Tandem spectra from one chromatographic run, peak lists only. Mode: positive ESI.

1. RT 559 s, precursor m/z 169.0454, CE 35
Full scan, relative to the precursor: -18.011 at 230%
127.9165,999|145.8966,53

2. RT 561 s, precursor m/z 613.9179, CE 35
357.1715,64|485.1786,46|499.3118,169|500.0487,216|501.0328,71|557.7305,89|567.8950,999|585.3020,151|586.0816,80|591.6960,67

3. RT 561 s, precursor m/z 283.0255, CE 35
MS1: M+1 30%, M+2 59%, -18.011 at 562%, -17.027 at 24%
236.9930,22|242.0201,999|265.1549,38

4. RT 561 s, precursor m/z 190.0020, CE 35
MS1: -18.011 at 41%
128.8714,772|129.9394,999|130.9648,464|132.9709,407|147.1028,563|148.0315,338|157.1430,247|160.9903,210|169.0112,903|170.9725,397

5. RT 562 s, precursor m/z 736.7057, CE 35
442.8203,145|606.9236,211|620.9822,237|623.0314,999|672.0333,119|680.6906,224|689.9504,117|705.0877,217|718.6661,435|726.8361,145

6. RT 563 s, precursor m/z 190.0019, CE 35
83.0495,165|111.0001,170|129.0920,904|129.9458,843|130.9789,208|144.0168,299|147.0659,999|147.9814,204|161.0739,174|171.0185,395

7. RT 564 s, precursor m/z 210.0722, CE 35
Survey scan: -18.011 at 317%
164.0700,149|168.9622,999|182.0226,70|186.8939,81|188.9159,68|191.9540,301|193.0810,91|195.0180,77|198.0279,144|200.8577,128

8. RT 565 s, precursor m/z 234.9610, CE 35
105.0676,61|122.1041,115|128.8995,39|179.0034,416|188.8365,999|193.2406,41|206.8996,145|214.1824,67|216.2296,50|217.0546,201

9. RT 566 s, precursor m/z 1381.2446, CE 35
1380.8574,999

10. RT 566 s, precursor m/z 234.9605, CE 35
105.0157,79|122.0744,88|130.8737,59|179.0893,664|188.0183,69|188.9464,999|190.8659,63|202.8823,56|206.9766,399|216.9468,463

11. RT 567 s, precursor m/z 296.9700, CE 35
182.8504,999|200.9160,157|251.1737,153|256.0366,37|268.9658,46|279.2040,31

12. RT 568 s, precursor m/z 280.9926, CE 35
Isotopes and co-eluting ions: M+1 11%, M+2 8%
180.1910,22|237.0524,81|241.0934,37|242.0118,999|255.0512,22|265.1597,53

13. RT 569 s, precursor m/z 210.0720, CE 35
163.9809,178|166.0890,134|168.9773,999|179.8822,59|181.8767,66|189.0069,326|191.1767,56|191.9912,287|193.1115,123|195.0609,149

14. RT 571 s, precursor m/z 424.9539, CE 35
295.1993,142|308.9250,154|309.9908,102|311.0556,474|351.0922,144|352.9640,95|378.8579,351|384.0114,999|396.7201,234|401.2199,205

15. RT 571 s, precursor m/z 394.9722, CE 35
281.3332,746|319.0441,232|337.1315,376|349.1673,601|351.0188,999|353.2472,535|365.0027,216|367.0769,752|378.2138,289|379.2400,386

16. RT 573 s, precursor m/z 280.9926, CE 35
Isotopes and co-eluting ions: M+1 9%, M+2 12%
109.0703,31|180.0929,76|225.1100,30|236.1035,75|237.0482,115|239.1232,44|242.0269,999|247.2542,58|254.8776,70|265.1796,114

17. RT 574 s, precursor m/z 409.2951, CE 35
295.2680,999|296.3643,101|334.7809,173|362.9459,233|365.0688,219|379.1277,111|380.8169,141|382.0330,131|391.0958,140|396.4279,107

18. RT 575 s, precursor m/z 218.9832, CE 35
144.9983,46|173.0208,999|174.8901,474|190.8969,314|200.9482,150|209.0884,52

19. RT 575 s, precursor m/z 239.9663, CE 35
198.8688,999|216.7951,100

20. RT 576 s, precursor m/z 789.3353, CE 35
415.9911,38|658.9065,48|672.0148,66|672.9193,403|674.1016,404|674.8318,999|675.7124,322|689.5541,106|742.7715,739|770.5739,66

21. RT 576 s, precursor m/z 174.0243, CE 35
127.8776,81|131.8694,70|132.8609,82|142.0690,59|144.1281,152|145.1777,52|153.0800,999|154.0005,202|155.9877,127|161.8839,253

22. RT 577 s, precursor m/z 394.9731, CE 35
279.3222,343|280.1173,751|281.0682,999|320.8550,932|349.0119,756|350.8256,468|366.6652,538|376.8070,275|380.7834,260|382.4065,304

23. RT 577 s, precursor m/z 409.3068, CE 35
295.2038,999|312.8628,145|335.0444,89|353.0002,76|354.9698,75|363.0977,229|365.0040,222|380.7276,320|381.8745,155|388.4283,96

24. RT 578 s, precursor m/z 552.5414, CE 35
436.9889,50|438.9752,196|479.0118,99|506.8378,999|524.3535,153|524.9797,196|528.9628,44|530.1345,43|531.4805,90|544.9869,48

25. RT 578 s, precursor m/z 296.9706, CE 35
182.8789,999|200.8124,144|251.1876,76|268.9950,25

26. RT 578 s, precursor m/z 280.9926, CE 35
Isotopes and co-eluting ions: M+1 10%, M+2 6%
180.2161,171|221.9016,136|223.0653,257|225.1296,120|235.2323,124|236.0360,623|240.9778,999|253.8540,162|258.8961,146|265.2751,113

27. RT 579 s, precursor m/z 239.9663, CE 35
198.8720,999|216.7831,95

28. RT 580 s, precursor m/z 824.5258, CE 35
443.1697,434|459.1742,286|640.9020,530|709.3333,219|710.7854,999|806.9753,288

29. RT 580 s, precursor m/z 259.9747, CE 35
199.0472,24|200.8926,999|203.1992,30|213.1015,51|213.9655,119|218.8306,117|241.2081,25

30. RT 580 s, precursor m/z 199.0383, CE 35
82.9160,35|96.8924,42|124.9687,27|154.9157,999|171.0033,342|181.1023,31

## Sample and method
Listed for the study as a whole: Petroselinum crispum, blank sample
Instrument: LTQ-FT (Thermo Fisher Scientific)
This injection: treatment: greenhouse grown, 15N labeled; tissue: shoot; organism: Petroselinum crispum
Dataset: LC-MS analysis of parsley
